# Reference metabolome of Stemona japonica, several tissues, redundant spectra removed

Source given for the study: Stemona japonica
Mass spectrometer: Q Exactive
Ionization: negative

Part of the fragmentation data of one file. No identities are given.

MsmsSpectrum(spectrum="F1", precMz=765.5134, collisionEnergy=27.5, mz=[87.0087, 85.0042, 84.9512], intensity=[100, 7, 6])

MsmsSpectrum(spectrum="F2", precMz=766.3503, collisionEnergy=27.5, mz=[61.9883], intensity=[100])

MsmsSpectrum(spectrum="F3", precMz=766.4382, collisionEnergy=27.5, mz=[209.1181, 277.2171, 227.1288, 253.0925, 83.0502, 163.1129, 59.0137, 210.1215, 445.2078, 71.0138, 278.2203], intensity=[100, 51, 12, 7, 4, 3, 3, 3, 3, 2, 2])

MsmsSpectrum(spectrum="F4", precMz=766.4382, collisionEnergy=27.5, mz=[277.2172, 209.1183, 227.1289, 253.0928, 235.0822, 278.2209, 59.0138, 83.0503, 71.0138, 210.1219, 101.0244, 163.1126], intensity=[100, 76, 12, 10, 6, 5, 4, 3, 2, 2, 2, 2])

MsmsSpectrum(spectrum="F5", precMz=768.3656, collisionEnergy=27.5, mz=[61.9883], intensity=[100])

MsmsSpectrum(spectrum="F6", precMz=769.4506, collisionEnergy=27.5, mz=[209.1182, 255.2331, 617.2957, 238.2584, 105.0545], intensity=[100, 93, 43, 38, 34])

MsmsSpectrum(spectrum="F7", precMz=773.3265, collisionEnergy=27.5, mz=[96.9601, 79.9574, 453.0937, 713.3057, 78.9590], intensity=[100, 3, 2, 2, 2])

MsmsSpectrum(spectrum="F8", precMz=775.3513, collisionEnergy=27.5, mz=[59.0138, 103.0149, 209.1182, 210.1213, 327.2175, 328.2216, 171.1026, 253.0930], intensity=[100, 73, 9, 5, 4, 3, 3, 2])

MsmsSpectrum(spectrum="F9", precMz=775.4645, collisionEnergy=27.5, mz=[96.9601, 78.9590, 79.9573], intensity=[100, 3, 3])

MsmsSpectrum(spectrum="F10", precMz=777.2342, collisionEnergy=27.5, mz=[193.0505, 134.0374, 178.0271, 417.1553, 149.0607, 181.0504, 137.0243, 615.2133, 165.0191, 121.0296, 195.0667, 191.0561, 166.0273, 435.2209], intensity=[100, 48, 27, 19, 12, 6, 5, 5, 5, 4, 4, 4, 3, 3])

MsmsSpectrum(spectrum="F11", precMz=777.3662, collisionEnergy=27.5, mz=[59.0138, 103.0149, 103.0046, 209.1183], intensity=[100, 72, 9, 3])

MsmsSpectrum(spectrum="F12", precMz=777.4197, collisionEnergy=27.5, mz=[277.2174, 209.1182, 201.1132, 777.4179, 227.1294, 253.0932, 235.0818, 445.2065, 293.2121, 223.1338, 437.2014, 513.3058, 697.4200, 278.2210], intensity=[100, 75, 40, 30, 22, 19, 12, 12, 10, 10, 9, 9, 8, 7])
